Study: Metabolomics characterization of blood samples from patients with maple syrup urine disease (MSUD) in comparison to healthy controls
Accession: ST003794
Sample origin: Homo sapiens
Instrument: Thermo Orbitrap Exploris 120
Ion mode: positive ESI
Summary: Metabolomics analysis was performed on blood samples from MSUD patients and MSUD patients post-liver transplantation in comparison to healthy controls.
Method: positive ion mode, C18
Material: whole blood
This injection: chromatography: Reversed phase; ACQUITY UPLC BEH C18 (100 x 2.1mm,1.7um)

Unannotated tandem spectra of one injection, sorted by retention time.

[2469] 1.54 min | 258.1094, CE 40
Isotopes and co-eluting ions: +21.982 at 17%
ion at 60.0813, 7
ion at 70.0659, 5
ion at 86.0968, 20
ion at 98.9841, 7
ion at 103.1038, 4
ion at 104.1069, 100
ion at 114.0782, 3
ion at 125.0001, 21
ion at 184.0728, 13
ion at 258.1094, 38

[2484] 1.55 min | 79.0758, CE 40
ion at 51.0234, 13
ion at 53.0028, 10
ion at 53.0391, 100
ion at 56.9653, 27
ion at 60.9871, 10
ion at 61.0111, 19
ion at 62.0190, 7
ion at 63.9981, 31
ion at 77.0390, 31

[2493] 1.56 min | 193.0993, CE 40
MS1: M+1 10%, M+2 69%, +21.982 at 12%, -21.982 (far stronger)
ion at 107.0483, 20
ion at 135.0442, 100
ion at 165.0088, 24
ion at 170.9143, 76
ion at 188.9254, 30
ion at 193.0971, 42

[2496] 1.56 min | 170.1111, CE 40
ion at 107.0793, 3
ion at 124.1058, 20
ion at 125.1120, 100

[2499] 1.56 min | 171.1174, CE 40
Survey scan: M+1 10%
ion at 107.0793, 3
ion at 124.1059, 17
ion at 125.1120, 100
ion at 126.1155, 8
ion at 171.1172, 6

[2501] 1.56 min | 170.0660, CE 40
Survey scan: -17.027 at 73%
ion at 107.0793, 3
ion at 124.1058, 19
ion at 125.1120, 100

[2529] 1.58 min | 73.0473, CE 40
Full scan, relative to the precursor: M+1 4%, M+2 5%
ion at 53.0390, 5
ion at 55.0182, 4
ion at 55.0547, 100
ion at 56.0502, 10
ion at 56.0580, 8
ion at 57.0339, 6
ion at 58.0417, 4
ion at 61.0109, 21
ion at 62.0245, 3
ion at 62.9901, 7
ion at 71.0297, 6
ion at 73.0472, 97

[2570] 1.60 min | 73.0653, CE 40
ion at 53.0390, 6
ion at 55.0184, 4
ion at 55.0548, 100
ion at 56.0501, 9
ion at 56.0582, 6
ion at 57.0339, 6
ion at 58.0417, 4
ion at 61.0107, 21
ion at 62.0242, 4
ion at 62.9901, 6
ion at 71.0296, 4
ion at 73.0652, 43

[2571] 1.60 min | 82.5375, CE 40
ion at 53.0030, 3
ion at 55.0548, 100
ion at 62.0243, 29
ion at 63.0231, 3
ion at 71.0296, 69
ion at 72.0285, 8
ion at 80.0587, 7

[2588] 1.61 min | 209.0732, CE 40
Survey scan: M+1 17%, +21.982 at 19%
ion at 70.0658, 66
ion at 84.9601, 51
ion at 106.0862, 100
ion at 149.0223, 76
ion at 166.9947, 46

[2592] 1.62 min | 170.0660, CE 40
ion at 106.0732, 3
ion at 107.0794, 4
ion at 124.1059, 20
ion at 125.1120, 100

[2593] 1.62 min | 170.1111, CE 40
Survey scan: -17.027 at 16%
ion at 107.0794, 4
ion at 124.1059, 20
ion at 125.1120, 100

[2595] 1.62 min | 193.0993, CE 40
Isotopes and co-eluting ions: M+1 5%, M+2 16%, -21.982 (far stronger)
ion at 56.9650, 18
ion at 58.0654, 13
ion at 63.9546, 11
ion at 84.9592, 20
ion at 107.0496, 14
ion at 135.0441, 42
ion at 161.0957, 15
ion at 170.9135, 27
ion at 193.0982, 100

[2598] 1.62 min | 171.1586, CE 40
ion at 107.0793, 4
ion at 124.1059, 17
ion at 125.1120, 100
ion at 126.1154, 9

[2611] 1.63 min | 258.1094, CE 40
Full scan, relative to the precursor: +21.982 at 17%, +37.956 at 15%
ion at 60.0816, 8
ion at 70.0657, 4
ion at 86.0967, 18
ion at 98.9848, 4
ion at 104.1072, 100
ion at 124.9996, 25
ion at 184.0749, 10
ion at 258.1086, 37

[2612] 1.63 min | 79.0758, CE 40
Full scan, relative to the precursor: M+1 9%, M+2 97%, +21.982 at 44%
ion at 50.0157, 5
ion at 51.0236, 18
ion at 52.0298, 4
ion at 53.0029, 8
ion at 53.0392, 100
ion at 56.9654, 19
ion at 60.9869, 8
ion at 61.0111, 13
ion at 63.9982, 18
ion at 77.0390, 56

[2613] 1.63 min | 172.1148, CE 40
ion at 108.0830, 3
ion at 124.1054, 3
ion at 125.1107, 33
ion at 126.1154, 100
ion at 127.1188, 4

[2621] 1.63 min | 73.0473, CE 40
ion at 53.0392, 4
ion at 55.0186, 5
ion at 55.0547, 100
ion at 56.0500, 9
ion at 56.0582, 5
ion at 57.0340, 4
ion at 58.0418, 3
ion at 61.0109, 20
ion at 62.9903, 5
ion at 71.0295, 9
ion at 73.0473, 95

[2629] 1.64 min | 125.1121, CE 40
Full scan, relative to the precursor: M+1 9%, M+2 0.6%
ion at 94.0733, 1
ion at 95.0795, 2
ion at 96.0876, 1
ion at 97.0952, 4
ion at 98.1015, 3
ion at 105.0669, 3
ion at 106.0731, 15
ion at 107.0792, 14
ion at 108.0849, 3
ion at 125.1121, 100

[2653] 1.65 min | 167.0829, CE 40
ion at 104.0577, 7
ion at 120.0808, 18
ion at 121.0841, 100
ion at 122.0876, 4
ion at 132.0523, 3

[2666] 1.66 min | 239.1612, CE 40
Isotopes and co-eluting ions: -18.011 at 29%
ion at 68.9829, 41
ion at 69.0705, 10
ion at 86.0097, 15
ion at 86.9927, 28
ion at 104.0203, 18
ion at 105.0035, 29
ion at 107.0802, 13
ion at 120.9372, 12
ion at 124.1059, 17
ion at 125.1122, 67
ion at 194.0708, 13
ion at 239.1575, 100

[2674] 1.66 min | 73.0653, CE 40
ion at 53.0390, 4
ion at 55.0185, 6
ion at 55.0548, 100
ion at 56.0502, 9
ion at 56.0582, 9
ion at 57.0341, 6
ion at 58.0416, 3
ion at 61.0109, 22
ion at 62.9902, 7
ion at 71.0297, 8
ion at 73.0652, 45

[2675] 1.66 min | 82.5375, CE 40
ion at 53.0394, 3
ion at 55.0548, 100
ion at 62.0243, 34
ion at 63.0230, 4
ion at 71.0296, 95
ion at 72.0282, 11
ion at 80.0349, 3
ion at 80.0584, 7

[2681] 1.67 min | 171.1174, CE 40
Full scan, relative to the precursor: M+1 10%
ion at 107.0793, 3
ion at 124.1058, 17
ion at 125.1120, 100
ion at 126.1154, 8
ion at 171.1172, 5

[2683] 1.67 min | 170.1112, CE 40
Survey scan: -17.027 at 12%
ion at 107.0793, 3
ion at 124.1058, 20
ion at 125.1120, 100

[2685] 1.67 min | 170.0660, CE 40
ion at 107.0794, 4
ion at 124.1059, 21
ion at 125.1120, 100

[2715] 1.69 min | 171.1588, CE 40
ion at 107.0792, 4
ion at 124.1058, 17
ion at 125.1120, 100
ion at 126.1154, 8

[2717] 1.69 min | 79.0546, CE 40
ion at 51.0233, 8
ion at 53.0028, 2
ion at 53.0391, 49
ion at 56.1964, 2
ion at 56.9653, 5
ion at 60.9869, 3
ion at 61.0110, 5
ion at 62.5090, 1
ion at 63.9981, 7
ion at 77.0391, 28
ion at 79.0546, 100

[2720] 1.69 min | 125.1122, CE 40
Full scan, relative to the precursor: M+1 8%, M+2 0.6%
ion at 94.0734, 1
ion at 95.0796, 1
ion at 96.0888, 1
ion at 97.0626, 1
ion at 97.0952, 4
ion at 98.0688, 1
ion at 98.1014, 3
ion at 105.0669, 3
ion at 106.0731, 15
ion at 107.0792, 14
ion at 108.0850, 3
ion at 125.1120, 100

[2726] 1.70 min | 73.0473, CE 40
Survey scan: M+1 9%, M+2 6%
ion at 53.0391, 4
ion at 55.0182, 6
ion at 55.0548, 100
ion at 56.0499, 7
ion at 56.0581, 9
ion at 57.0341, 5
ion at 58.0419, 4
ion at 61.0110, 21
ion at 62.0242, 5
ion at 62.9902, 6
ion at 71.0293, 9
ion at 73.0472, 89
